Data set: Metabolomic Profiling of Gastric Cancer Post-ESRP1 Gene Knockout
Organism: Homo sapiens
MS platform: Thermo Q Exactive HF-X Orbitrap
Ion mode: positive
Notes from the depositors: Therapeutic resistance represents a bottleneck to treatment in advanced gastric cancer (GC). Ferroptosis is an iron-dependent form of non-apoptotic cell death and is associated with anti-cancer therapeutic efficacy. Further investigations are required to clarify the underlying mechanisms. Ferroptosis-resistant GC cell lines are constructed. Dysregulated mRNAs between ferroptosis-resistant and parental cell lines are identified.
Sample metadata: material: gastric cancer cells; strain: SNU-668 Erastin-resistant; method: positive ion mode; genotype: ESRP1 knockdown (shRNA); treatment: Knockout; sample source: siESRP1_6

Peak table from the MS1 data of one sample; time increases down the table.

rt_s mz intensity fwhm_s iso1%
386 339.289 7.7e6 5 -
386 385.292 4.2e6 3 -
386 484.471 4.1e6 6 -
386 134.071 4.0e6 25 -
386 469.291 2.9e6 3 -
386 248.245 1.5e6 8 -
386 349.182 1.4e6 7 -
386 802.535 9.0e5 2 -
386 282.197 8.8e5 2 -
386 502.290 7.6e6 5 -
386 407.276 6.6e6 3 -
386 413.265 2.5e6 8 -
386 557.503 2.5e6 5 -
386 103.125 1.4e6 19 -
386 463.339 1.3e6 4 -
386 533.503 1.3e7 3 43
386 589.565 2.1e6 5 -
386 84.068 2.0e6 4 -
386 200.164 2.0e6 4 -
386 391.283 1.8e6 13 -
386 490.373 1.5e6 6 -
386 341.265 1.4e6 2 -
387 787.603 1.3e7 8 41
387 588.430 2.9e6 6 -
387 380.187 2.7e6 4 -
387 755.540 2.1e6 15 -
387 70.317 1.4e6 2 -
387 161.132 1.4e7 4 14
387 238.216 1.1e7 4 -
387 302.245 9.9e6 5 19
387 179.143 8.1e6 3 -
387 179.179 8.0e6 4 -
387 181.158 6.5e6 5 -
387 154.123 5.3e6 4 -
387 95.049 5.1e6 5 -
387 153.127 4.9e6 4 -
387 221.190 4.6e6 3 -
387 477.318 3.7e6 7 -
387 140.107 3.6e6 4 -
387 221.226 3.1e6 4 -
387 195.174 3.0e6 4 -
387 126.091 2.0e6 4 -
387 89.071 1.6e6 35 -
387 370.159 1.6e6 4 -
387 340.293 1.5e6 6 -
388 133.101 1.3e7 4 11
388 196.169 1.3e7 4 -
388 163.148 1.2e7 4 17
388 147.117 1.2e7 4 -
388 123.117 1.2e7 4 -
388 189.164 1.2e7 4 -
388 182.154 9.6e6 4 -
388 93.070 9.4e6 5 -
388 193.159 7.8e6 4 -
388 207.174 7.6e6 4 -
388 165.164 7.6e6 4 -
388 97.065 7.2e6 5 -
388 168.138 6.6e6 4 -
388 70.065 6.5e6 4 -
388 137.132 6.5e6 4 -
388 79.055 6.5e6 3 -
388 262.253 5.5e6 3 -
388 125.096 5.3e6 4 -
388 275.119 5.2e6 15 -
388 165.127 5.2e6 4 -
388 137.096 5.0e6 3 -
388 151.148 4.9e6 4 -
388 203.179 4.9e6 3 -
388 151.112 4.8e6 3 -
388 70.066 4.4e6 4 -
388 808.581 3.8e6 8 48
388 281.351 3.4e6 2 -
388 439.341 3.2e6 6 -
388 429.384 2.8e6 9 -
388 106.065 2.5e6 6 -
388 279.028 2.3e6 3 -
388 241.221 1.9e6 8 -
388 385.178 1.9e6 7 -
388 140.115 1.7e6 4 -
388 123.081 1.6e6 6 -
388 706.633 1.6e6 5 -
388 151.072 1.1e6 5 -
388 479.333 7.7e6 7 29
388 100.076 7.7e6 6 -
388 86.060 3.4e6 4 -
388 83.049 2.6e6 3 -
388 744.552 2.2e6 7 -
388 316.230 2.2e6 5 -
388 196.206 2.2e6 4 -
388 70.316 2.2e6 3 -
388 117.070 2.0e6 8 -
388 182.190 2.0e6 5 -
388 419.277 2.0e6 5 -
388 131.086 1.9e6 10 -
388 77.039 1.8e6 3 -
388 80.183 1.2e6 4 -
388 80.134 1.1e6 4 -
389 341.222 2.6e6 17 -
389 303.054 2.0e6 8 -
389 233.131 1.6e6 9 -
389 364.281 6.7e6 2 -
389 476.253 3.2e6 3 -
389 534.295 2.6e6 3 -
389 547.519 1.8e6 2 -
390 501.375 1.4e7 3 -
390 367.245 1.4e7 3 -
390 518.321 9.9e6 3 40
390 163.072 9.3e6 3 -
390 369.260 7.6e6 3 -
390 342.300 7.5e6 3 -
390 280.355 5.9e6 3 -
390 237.146 4.6e6 3 -
390 251.161 4.5e6 3 -
390 383.276 4.3e6 3 -
390 179.104 3.1e6 3 -
390 556.529 2.7e6 4 -
390 102.109 2.3e6 6 -
390 191.121 1.1e6 2 -
390 464.313 1.3e7 3 27
390 544.337 1.1e7 4 31
390 512.503 8.5e6 2 33
390 806.568 7.3e6 4 58
390 184.073 5.4e6 8 -
390 360.256 4.6e6 3 -
390 435.307 3.6e6 2 -
390 560.311 3.4e6 5 -
390 486.295 3.0e6 2 -
390 459.307 2.8e6 2 -
390 421.266 2.4e6 22 -
390 697.524 2.3e6 2 -
390 342.245 2.2e6 2 -
390 193.120 2.0e6 2 -
390 398.282 1.9e6 2 -
390 517.370 1.7e6 2 -
391 675.543 1.1e7 4 45
391 282.222 9.1e6 3 -
391 701.558 4.5e6 7 -
391 393.297 3.4e6 4 -
391 203.128 2.5e6 11 -
391 330.245 2.2e6 3 -
391 718.537 1.6e6 2 -
391 223.154 1.3e6 2 -
391 82.066 1.3e7 15 -
391 316.320 5.0e6 5 -
391 466.336 3.4e6 15 -
391 768.493 3.1e6 8 -
391 479.310 1.8e6 9 -
392 297.289 1.1e7 2 -
392 753.522 3.7e6 11 -
392 228.196 3.0e6 3 -
392 702.561 1.9e6 3 -
393 177.164 6.5e6 6 -
393 195.174 6.4e6 5 -
393 299.305 4.7e6 6 -
393 209.190 4.2e6 5 -
393 581.398 4.1e6 6 -
393 303.056 2.5e6 7 -
393 116.071 2.0e6 9 -
393 149.132 1.3e7 5 -
393 281.031 6.3e6 3 -
393 205.195 4.6e6 5 -
393 452.312 3.5e6 5 -
393 86.060 2.9e6 4 -
393 97.101 2.4e6 7 -
393 135.117 1.4e7 5 -
393 107.086 8.6e6 6 -
393 111.081 7.0e6 5 -
393 240.268 5.5e6 5 -
393 264.268 4.5e6 5 -
393 70.821 2.7e6 6 -
393 198.221 2.5e6 5 -
393 80.185 1.5e6 5 -
394 70.569 1.1e7 6 -
394 191.179 8.9e6 5 -
394 70.570 7.7e6 6 -
394 752.519 6.9e6 10 -
394 167.143 6.6e6 3 -
394 70.820 2.6e6 5 -
394 83.049 2.3e6 8 -
394 72.045 2.1e6 6 -
394 482.323 9.2e6 3 29
394 481.349 6.1e6 3 -
394 125.096 5.0e6 5 -
394 762.590 4.1e6 11 -
394 678.506 3.2e6 6 -
394 742.477 1.8e6 5 -
395 223.205 3.1e6 6 -
395 222.558 2.2e6 7 -
395 788.611 2.1e6 4 -
395 282.185 9.9e6 3 -
395 291.268 3.5e6 3 -
395 544.337 2.4e6 4 -
396 798.539 2.1e6 21 -
396 794.507 1.8e6 5 -
396 270.279 1.0e7 3 -
396 458.383 4.1e6 9 -
396 465.353 3.3e6 12 50
396 466.336 3.0e6 2 -
396 283.197 2.9e6 2 -
396 504.304 2.4e6 3 -
